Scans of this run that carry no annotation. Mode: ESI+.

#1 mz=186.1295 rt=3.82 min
107.0415(106);
127.0896(356);
143.1001(289);
145.1017(239);
158.1580(211);
161.9641(150);
163.1265(494);
169.1157(183);
181.1176(272);
186.1304(1000)

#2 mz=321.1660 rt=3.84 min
93.0672(111);
115.0445(109);
135.0680(73);
167.0334(81);
182.0780(76);
203.0609(156);
239.1404(79);
242.0928(90);
249.1435(96);
267.1789(78);
275.1503(73);
279.0235(78);
285.1750(81);
301.1310(91);
304.1512(112);
305.1748(97);
319.1462(87);
321.1662(1000)

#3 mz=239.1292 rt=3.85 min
105.0299(155);
109.0989(144);
121.1073(262);
123.0454(244);
123.1121(225);
127.0811(232);
145.8685(66);
153.0934(148);
163.0749(1000);
164.0829(125);
167.1096(129);
179.0403(166);
180.0141(236);
193.0623(144);
219.0512(236);
221.1515(240);
221.1995(155);
223.0966(203)

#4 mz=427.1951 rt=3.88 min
85.0634(35);
149.0588(59);
149.1003(37);
168.1230(40);
197.0838(36);
209.0801(85);
239.1222(48);
265.1115(56);
313.1227(36);
349.2498(39);
373.1178(37);
373.2276(37);
391.2163(75);
393.2229(40);
409.2393(54);
412.2562(36);
425.2155(277);
427.1966(1000)

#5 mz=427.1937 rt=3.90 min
97.0654(76);
127.0744(80);
129.0904(72);
137.1000(75);
183.1408(70);
185.1212(70);
215.0565(83);
215.1204(95);
233.1420(75);
291.1923(82);
295.1568(69);
375.2034(63);
381.1495(64);
391.2097(71);
395.2565(65);
425.2068(873);
425.2501(131);
427.1947(1000)

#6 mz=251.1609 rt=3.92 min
111.1150(55);
125.0914(86);
149.1289(70);
164.1136(71);
169.1022(68);
171.0760(93);
211.0975(58);
217.1268(50);
218.0180(66);
221.0839(36);
227.0815(70);
233.1543(102);
234.1628(16);
235.1619(51);
235.2132(66);
237.1064(95);
247.0750(66);
251.1602(1000)

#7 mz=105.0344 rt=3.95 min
104.0657(78);
104.9960(138);
105.0352(1000);
105.3231(40);
105.4053(28)

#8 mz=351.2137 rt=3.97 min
85.0455(60);
123.0397(47);
148.9617(42);
149.0495(58);
175.1073(40);
175.1452(44);
189.0852(47);
193.1326(40);
259.2010(43);
261.1246(43);
265.1514(49);
277.2094(48);
291.1996(42);
333.0930(50);
333.2092(73);
349.1414(53);
349.2053(445);
351.2112(1000)

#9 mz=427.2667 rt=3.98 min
123.0464(50);
123.0847(56);
165.0630(43);
177.0617(45);
185.1190(61);
213.0451(56);
221.1178(43);
225.1456(45);
328.0749(45);
336.1100(46);
389.2316(43);
407.2404(44);
409.0738(45);
411.2148(53);
425.1922(73);
425.2520(211);
425.3073(50);
427.2649(1000)

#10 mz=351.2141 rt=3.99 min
85.0675(54);
127.1093(67);
165.0889(98);
165.1329(53);
173.1245(51);
197.0855(73);
209.1147(49);
243.1320(57);
249.1562(56);
259.2011(128);
261.1372(58);
287.1893(52);
296.9001(51);
313.1489(69);
333.1755(79);
335.1530(52);
349.1964(716);
351.2107(1000)

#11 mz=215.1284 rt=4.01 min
78.9550(75);
99.0820(201);
101.0560(423);
111.0422(418);
113.0993(184);
129.0524(385);
137.0899(209);
142.0782(255);
167.9508(188);
179.0944(146);
179.1247(75);
197.1297(167);
215.1322(1000)

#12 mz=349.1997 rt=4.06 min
105.0359(30);
143.0948(34);
151.1149(53);
189.1199(35);
195.1001(49);
199.1152(25);
209.1266(30);
227.0317(27);
231.1281(53);
235.1366(25);
239.1241(31);
245.1406(32);
251.1125(33);
295.1950(41);
307.1535(25);
347.1479(57);
347.1813(77);
349.1982(1000)

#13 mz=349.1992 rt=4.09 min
98.0730(35);
105.0372(87);
125.0610(34);
149.0981(32);
173.1027(44);
193.0834(42);
196.1234(29);
209.0765(36);
212.1429(45);
213.0511(37);
259.1777(30);
286.1999(31);
293.2192(82);
315.1242(32);
329.2141(40);
332.1628(32);
347.1840(82);
349.2002(1000)

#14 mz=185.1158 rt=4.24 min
99.0271(111);
145.9296(85);
157.0893(73);
167.0683(38);
185.1138(1000)

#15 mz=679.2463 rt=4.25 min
309.2122(20);
337.1041(540);
338.1087(106);
351.1745(23);
353.1775(21);
365.0719(97);
365.1366(1000);
366.0895(29);
366.1364(158);
367.1283(47);
367.2117(33)

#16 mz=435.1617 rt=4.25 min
125.0939(82);
171.1045(167);
189.1135(244);
190.1186(56);
227.1259(513);
229.1325(63);
236.1354(66);
245.1381(1000);
246.1380(228);
377.1636(115);
378.1633(68);
397.2293(100);
398.2333(68);
415.2310(461);
416.2186(127);
433.1883(196);
433.2347(322);
435.1626(941)

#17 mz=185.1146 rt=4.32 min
95.0798(178);
127.0805(137);
144.0018(61);
167.1151(111);
167.1854(38);
169.1621(127);
185.1118(1000)

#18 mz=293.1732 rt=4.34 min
91.0488(172);
105.0338(212);
110.0777(166);
111.0864(391);
123.0157(200);
123.0462(394);
132.1109(175);
141.0900(188);
151.0789(332);
177.0849(413);
183.1087(277);
192.1778(175);
235.1306(1000);
258.1785(179);
275.2005(231);
276.1706(200);
277.2072(206);
291.1652(200)

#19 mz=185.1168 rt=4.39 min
109.0948(55);
149.0685(94);
167.1093(105);
185.1144(1000)

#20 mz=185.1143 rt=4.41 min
109.0641(49);
143.1068(100);
143.9616(56);
153.0784(66);
163.0768(70);
167.0705(46);
167.1134(72);
185.1134(1000)

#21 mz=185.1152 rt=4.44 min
101.0608(453);
111.0831(379);
112.9818(168);
121.0686(569);
129.0906(1000);
144.1401(579);
159.9701(211);
166.9389(431);
167.0771(379);
167.1077(705);
168.1013(779)

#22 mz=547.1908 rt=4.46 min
211.0307(27);
233.0820(229);
234.0832(27);
245.1432(39);
261.1169(36);
277.1474(44);
283.1402(39);
307.1611(53);
333.1954(31);
337.1033(1000);
338.1094(189);
339.1167(31);
342.2004(29);
349.1771(32);
527.2607(29);
545.2411(34);
545.2599(38);
545.3101(54)

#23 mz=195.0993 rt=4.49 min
105.0291(279);
133.0913(308);
135.1131(51);
139.0466(224);
149.0604(173);
149.1365(304);
159.1229(190);
195.0986(1000)

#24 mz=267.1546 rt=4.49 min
80.9150(300);
99.0692(817);
127.0682(866);
181.1221(883);
186.1280(967);
204.0282(883);
207.1713(933);
215.0122(700);
223.1747(883);
232.1030(600);
233.1312(633);
248.1797(533);
249.1224(817);
249.1643(1000);
250.1537(283);
250.2128(850);
265.1671(400)

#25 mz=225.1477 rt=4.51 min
111.0848(83);
133.0641(71);
151.0770(75);
153.0849(130);
163.0925(68);
179.0691(154);
180.1481(156);
183.1752(92);
185.1060(34);
191.1405(114);
203.0481(86);
209.0530(101);
209.1512(240);
217.0665(118);
223.0222(49);
225.1484(1000)

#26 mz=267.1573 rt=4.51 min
123.1225(38);
126.0963(64);
135.0784(47);
156.1119(47);
171.0789(68);
183.1395(41);
192.1101(43);
193.1289(54);
205.1674(44);
221.1972(91);
241.0769(43);
244.0531(52);
249.1427(83);
250.1790(98);
251.1625(42);
265.1614(86);
265.2072(45);
267.1548(1000)

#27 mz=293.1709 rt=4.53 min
109.1014(152);
116.0636(191);
121.0980(132);
123.0046(159);
133.0752(159);
145.0908(166);
147.1175(132);
151.0326(144);
183.1018(166);
184.1131(130);
201.1293(130);
203.1388(152);
205.1262(150);
246.1547(150);
275.2096(498);
276.2073(235);
277.2194(462);
293.1702(1000)

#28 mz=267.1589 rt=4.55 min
93.0725(80);
134.1071(97);
137.0985(107);
149.1222(107);
189.1068(69);
193.0583(89);
205.1628(66);
231.1598(124);
233.1573(134);
233.1918(99);
235.0938(75);
245.0820(89);
248.1756(85);
249.1189(100);
249.1449(69);
249.1833(72);
251.2015(113);
267.1550(1000)

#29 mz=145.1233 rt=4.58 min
83.0333(117);
85.0458(109);
89.0575(114);
97.0644(112);
103.0248(105);
103.0762(119);
106.0327(59);
107.0722(111);
116.0472(133);
145.1199(1000)

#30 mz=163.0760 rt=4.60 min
105.0332(1000);
105.0572(224);
105.0722(146)

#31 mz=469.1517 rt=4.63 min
113.0937(149);
139.0853(146);
143.0663(160);
143.1298(142);
161.0208(155);
188.1446(142);
225.1470(157);
261.1026(541);
291.1908(144);
346.1842(162);
387.1813(151);
447.0941(149);
449.2145(142);
451.2589(168);
453.2848(397);
466.2133(186);
467.2624(1000);
469.1526(672)

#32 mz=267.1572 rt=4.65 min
95.0838(100);
97.0555(72);
109.0975(98);
111.0349(73);
121.1028(105);
133.0978(101);
153.1246(83);
154.0758(107);
178.1559(76);
201.1653(75);
203.1114(83);
208.1353(72);
223.1352(82);
233.1906(137);
248.1414(73);
249.1500(209);
251.1814(148);
267.1552(1000)

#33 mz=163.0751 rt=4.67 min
105.0374(299);
106.0380(105);
107.0752(122);
121.1012(97);
163.0780(1000)

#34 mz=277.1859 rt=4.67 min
91.0540(475);
145.1027(1000);
147.1021(600);
159.1133(737);
161.1321(700);
171.1190(700);
179.1106(500);
179.1412(562);
210.1614(675);
214.9988(725);
217.1879(700);
218.1116(537);
220.1069(800);
238.0580(850);
257.1050(837);
259.1184(587);
275.1885(675);
275.2107(600)

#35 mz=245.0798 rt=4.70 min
124.0898(134);
127.0768(152);
129.0531(159);
142.9939(130);
163.0235(116);
175.0569(279);
209.1589(214);
211.1367(235);
217.0790(116);
219.0439(156);
227.1623(207);
229.1370(225);
245.0824(1000)

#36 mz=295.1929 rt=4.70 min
99.0800(310);
107.0836(278);
123.0833(282);
125.0961(486);
129.0514(339);
180.1115(282);
189.1324(265);
194.1612(269);
197.0174(265);
207.1660(265);
209.1186(1000);
210.1210(314);
257.1390(269);
277.1910(282);
277.2204(861);
279.1961(404);
279.2319(433);
295.1936(730)

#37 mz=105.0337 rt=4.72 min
104.9835(29);
105.0297(1000);
105.0685(196);
105.1511(38)

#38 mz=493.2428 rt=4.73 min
163.0659(43);
233.0747(20);
237.1305(21);
245.1390(21);
249.1451(33);
261.1112(31);
269.1353(27);
274.0420(23);
281.1390(24);
350.2410(18);
354.2357(19);
391.2357(21);
459.2734(19);
477.3009(25);
490.2612(31);
491.2321(34);
491.2935(40);
493.2404(1000)

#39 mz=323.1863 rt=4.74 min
97.0659(161);
107.0479(219);
123.1146(226);
180.9404(223);
190.1055(175);
193.0882(168);
201.0665(199);
205.1249(188);
239.1003(264);
246.1469(161);
248.2608(219);
263.1476(171);
265.2513(281);
267.1621(168);
281.1717(219);
307.1925(572);
321.1676(1000);
321.2108(301)

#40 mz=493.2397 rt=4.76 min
151.0431(250);
177.1117(254);
181.1217(339);
183.1078(424);
265.1467(242);
275.1202(242);
281.1637(280);
293.1833(288);
295.1411(318);
309.1460(297);
311.2773(250);
321.1418(267);
375.1786(394);
379.7092(297);
478.3109(259);
490.1814(288);
491.1789(339);
491.2805(1000)

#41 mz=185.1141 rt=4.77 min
166.0968(108);
167.0728(132);
167.1465(108);
170.0547(67);
179.9865(59);
185.1149(1000)

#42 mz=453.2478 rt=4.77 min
109.0883(164);
158.0977(156);
167.1035(125);
170.0773(123);
173.0900(125);
189.0960(202);
193.1673(135);
210.1051(156);
251.9495(133);
267.0518(131);
282.1791(119);
284.1157(210);
285.1171(117);
314.3076(125);
334.1765(131);
451.1645(198);
451.2655(947);
453.2491(1000)

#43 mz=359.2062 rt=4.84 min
105.0328(91);
151.0774(62);
162.9592(63);
163.0759(1000);
164.0798(83);
175.0908(68);
179.0525(80);
189.1229(107);
190.0444(101);
206.0908(83);
223.1273(74);
238.9896(61);
245.1023(64);
289.0990(93);
323.1845(68);
325.2000(73);
343.2121(66);
357.2775(72)

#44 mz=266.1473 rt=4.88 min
95.0543(795);
105.0312(890);
110.0999(630);
139.1075(507);
165.1286(507);
181.1247(986);
182.1669(534);
187.1086(836);
189.0822(1000);
194.1756(534);
197.0514(603);
201.8817(658);
207.0579(849);
223.1205(877);
247.1648(808);
249.1866(671);
250.1317(452);
251.2079(644)

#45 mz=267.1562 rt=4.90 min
105.0260(93);
111.0791(164);
137.0979(113);
153.0447(99);
163.0356(86);
163.0709(100);
165.0705(108);
171.0688(102);
195.1708(119);
224.1335(119);
233.1719(93);
237.1822(89);
249.1420(87);
249.1689(100);
249.1961(173);
251.2068(171);
265.1384(99);
267.1532(1000)

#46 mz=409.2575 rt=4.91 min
149.0337(46);
165.0481(53);
167.0959(51);
173.1311(53);
191.1059(64);
205.1205(43);
209.1234(43);
229.1512(51);
234.0811(47);
257.0439(41);
261.1476(64);
333.1985(49);
339.2154(47);
389.2305(67);
407.2067(56);
407.2392(107);
407.2715(62);
409.2531(1000)

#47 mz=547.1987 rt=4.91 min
131.0067(21);
177.0780(40);
203.1796(23);
233.0284(35);
233.0763(187);
234.0899(31);
249.1369(24);
275.1699(40);
307.1868(23);
331.1653(30);
335.0948(34);
335.2116(24);
337.1051(1000);
338.1049(119);
339.0669(27);
385.2344(26);
494.3258(23);
545.3452(79)

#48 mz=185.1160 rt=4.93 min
128.9555(96);
157.0894(130);
161.9569(101);
162.0790(117);
183.1008(224);
185.1127(1000)

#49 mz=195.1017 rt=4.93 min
91.0549(939);
99.0680(681);
137.0909(818);
160.9982(1000)

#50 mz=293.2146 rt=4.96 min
95.0459(617);
119.0821(775);
123.0416(542);
125.0972(475);
163.0692(417);
175.1454(417);
181.0938(458);
209.1239(417);
210.1093(475);
229.1966(392);
246.9288(375);
247.1934(383);
251.0705(417);
251.1634(450);
275.1850(717);
277.1857(458);
277.2154(1000);
291.2008(717)

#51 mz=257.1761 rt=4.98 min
97.0646(707);
123.0670(282);
135.1122(232);
141.0947(1000);
142.0986(211);
149.1348(193);
163.0736(182);
167.0585(175);
169.0655(157);
169.0949(157);
173.1274(168);
186.9875(164);
187.1573(157);
228.9043(175);
233.0648(193);
239.1026(171);
239.1599(182);
241.1559(157)

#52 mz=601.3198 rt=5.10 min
227.1216(594);
228.1378(177);
261.1047(251);
337.1058(289);
365.0971(206);
365.1397(721);
397.1749(170);
397.2023(183);
397.2273(410);
413.2230(784);
414.2093(196);
414.2330(318);
415.2148(187);
583.2249(193);
583.3181(1000);
584.2839(244);
584.3204(262);
599.2931(184)

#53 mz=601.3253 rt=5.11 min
171.1060(90);
211.0897(114);
227.1268(290);
233.0803(140);
261.1132(182);
337.0828(143);
356.2175(90);
365.0876(189);
365.1374(784);
397.2241(111);
413.1523(108);
413.2257(243);
414.2054(121);
415.2278(158);
583.3198(432);
584.2842(124);
598.3274(1000);
599.3256(540)

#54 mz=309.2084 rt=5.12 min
99.0436(159);
125.0891(137);
147.0796(171);
156.1068(145);
157.0361(142);
187.1257(168);
189.1138(149);
245.1232(147);
248.0320(145);
249.1500(190);
263.0038(159);
263.0850(270);
291.1587(152);
291.1987(1000);
292.1998(322);
293.2080(382);
307.1973(315);
309.2118(851)

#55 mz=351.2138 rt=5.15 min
112.0790(100);
163.0650(99);
165.0931(125);
171.0737(106);
181.0454(77);
233.0861(79);
237.1141(97);
254.1222(122);
288.0009(97);
307.1154(124);
315.1676(111);
332.2033(84);
336.2144(106);
349.1084(127);
349.1490(203);
349.2008(562);
349.2374(100);
351.2091(1000)

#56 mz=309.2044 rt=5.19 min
95.0877(579);
125.0901(437);
140.0800(548);
151.1567(714);
163.0716(468);
177.0807(555);
183.0790(563);
183.1066(666);
191.1436(437);
193.0876(444);
205.1069(452);
264.1583(571);
278.0989(500);
291.1786(1000);
293.1465(468);
307.0923(444);
307.1413(873);
307.1860(500)

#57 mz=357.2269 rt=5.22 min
105.0372(320);
121.0990(196);
149.0115(157);
163.0772(584);
179.0698(1000);
185.1137(126);
203.0163(126);
216.1396(139);
221.1262(122);
245.0551(142);
279.2290(148);
295.2076(168);
323.2616(124);
341.2636(133);
353.3889(124);
355.2096(320);
355.2845(412);
357.2253(564)

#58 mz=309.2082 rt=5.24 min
95.0505(201);
165.1351(211);
188.1530(180);
207.1463(215);
214.1764(180);
231.1819(190);
247.1646(180);
249.1586(260);
259.1877(194);
261.0975(239);
273.1628(303);
273.1839(243);
289.1790(257);
290.1713(183);
290.2083(222);
291.1910(1000);
292.1917(303);
293.2133(201)

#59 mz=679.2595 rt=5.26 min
267.1332(28);
335.2213(61);
336.9761(21);
337.0154(30);
337.1074(577);
337.2296(46);
338.1036(161);
365.0590(41);
365.1359(1000);
365.2306(54);
366.0767(30);
366.1393(286);
367.1346(76);
367.2100(32);
381.1406(38);
677.3078(30);
677.3347(26);
677.3931(38)

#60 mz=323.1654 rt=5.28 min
107.0492(51);
151.0804(79);
161.0623(94);
163.0844(34);
176.0804(215);
177.0925(83);
185.0986(61);
191.1099(59);
193.0899(36);
230.1265(41);
237.0903(55);
243.1047(68);
250.0988(50);
321.1065(74);
321.1407(58);
321.1704(138);
321.2075(245);
323.1648(1000)

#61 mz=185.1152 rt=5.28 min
107.0792(43);
121.0998(43);
163.1135(36);
166.0737(71);
167.1130(81);
179.9835(43);
185.1145(1000)

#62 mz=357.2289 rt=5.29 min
99.0455(282);
105.0300(269);
111.0816(583);
127.0968(309);
163.0338(305);
163.0737(394);
175.0984(300);
179.0735(1000);
183.0478(390);
201.1162(229);
233.0796(287);
255.1432(242);
291.1963(309);
317.1716(260);
355.2080(282);
355.2278(323);
355.2701(731);
355.2907(816)

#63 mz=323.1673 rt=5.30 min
119.0554(100);
119.0868(106);
161.0600(176);
168.0976(103);
171.1351(107);
176.0890(156);
177.0995(87);
207.1076(121);
215.0314(118);
217.1259(126);
223.1308(101);
241.1120(96);
247.2322(112);
287.1596(93);
321.1090(241);
321.1821(166);
321.1988(180);
323.1653(1000)

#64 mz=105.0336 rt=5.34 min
104.0633(157);
105.0367(1000);
105.0714(141)

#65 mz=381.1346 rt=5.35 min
123.1279(116);
125.0481(133);
126.1029(114);
127.1151(124);
169.0683(121);
179.1114(172);
181.0825(126);
195.0982(218);
221.0303(131);
289.1868(131);
293.1381(157);
319.1545(136);
321.0962(145);
363.2454(126);
365.1383(126);
365.2443(235);
379.1126(1000);
379.2101(288)

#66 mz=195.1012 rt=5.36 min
93.0700(750);
101.9352(426);
136.1203(1000);
139.0544(397);
155.0903(603);
176.1143(868);
177.1242(794);
184.0673(706)

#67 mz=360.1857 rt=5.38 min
105.0358(203);
127.1026(90);
163.0735(710);
164.0830(97);
175.1026(114);
201.1462(265);
203.1319(111);
217.1442(99);
218.1509(142);
219.1461(114);
227.1291(120);
239.1282(102);
271.1547(97);
325.2021(120);
343.1573(211);
343.1823(146);
343.2502(1000);
358.2158(187)

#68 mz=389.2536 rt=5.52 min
127.1111(93);
171.1035(138);
174.0790(87);
189.1124(258);
201.1507(417);
202.1387(70);
202.1596(86);
227.1283(1000);
228.1306(134);
245.1425(546);
246.1434(82);
331.1379(77);
353.2231(73);
371.1856(79);
371.2393(923);
372.2447(177);
373.2469(90);
387.2264(101)

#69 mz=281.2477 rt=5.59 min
93.0720(480);
97.1012(915);
107.0907(746);
111.0846(448);
111.1060(396);
133.1085(669);
145.0964(383);
153.1577(409);
154.1386(474);
167.1475(403);
171.1405(416);
176.1233(416);
180.1973(396);
245.2255(942);
247.2331(578);
253.2594(493);
263.2353(545);
265.2542(1000)

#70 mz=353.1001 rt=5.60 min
95.0390(115);
99.0810(113);
163.1088(117);
173.1229(125);
180.1315(129);
209.1604(127);
211.1101(121);
223.0664(165);
233.0800(1000);
234.0648(117);
262.2157(106);
265.1817(136);
294.2387(142);
313.1692(156);
317.1767(113);
351.1938(196);
351.2255(311);
351.2559(169)

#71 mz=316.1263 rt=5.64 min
105.0337(34);
107.0863(23);
121.1031(28);
141.1280(35);
149.0590(1000);
150.0629(140);
175.1000(45);
187.1425(20);
261.2191(57);
279.2289(144);
280.2371(32);
297.2442(57)

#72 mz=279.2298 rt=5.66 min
95.0774(276);
107.0858(253);
108.0844(338);
123.1052(229);
127.0837(253);
127.1145(1000);
141.0918(224);
157.8685(352);
165.1702(253);
167.1046(457);
186.0991(262);
191.0505(238);
195.1413(391);
195.1741(243);
205.1648(233);
261.2067(472);
263.1958(281);
263.2297(233)

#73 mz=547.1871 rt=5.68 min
113.0445(26);
213.1176(43);
233.0344(26);
233.0833(109);
234.0806(59);
265.1130(25);
281.2039(22);
309.1634(23);
337.0510(63);
337.1046(1000);
338.1146(212);
339.1082(28);
340.1087(38);
344.2301(27);
429.2363(23);
489.3268(22);
545.2820(41);
545.3514(114)

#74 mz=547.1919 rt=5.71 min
153.1258(31);
189.1176(32);
219.2137(36);
232.1143(34);
233.0150(36);
233.0664(130);
234.0912(44);
237.2341(31);
255.2118(35);
281.2120(29);
337.1068(1000);
338.1108(105);
372.1657(29);
429.2839(28);
527.3529(30);
545.1241(32);
545.2699(65);
545.3313(130)

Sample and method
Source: Homo sapiens
Acquired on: maXis
Treatment: decomposition of donor body outdoors
Extract: 80% methanol
Method: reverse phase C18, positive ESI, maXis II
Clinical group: deceased
Material: skin swab
Title: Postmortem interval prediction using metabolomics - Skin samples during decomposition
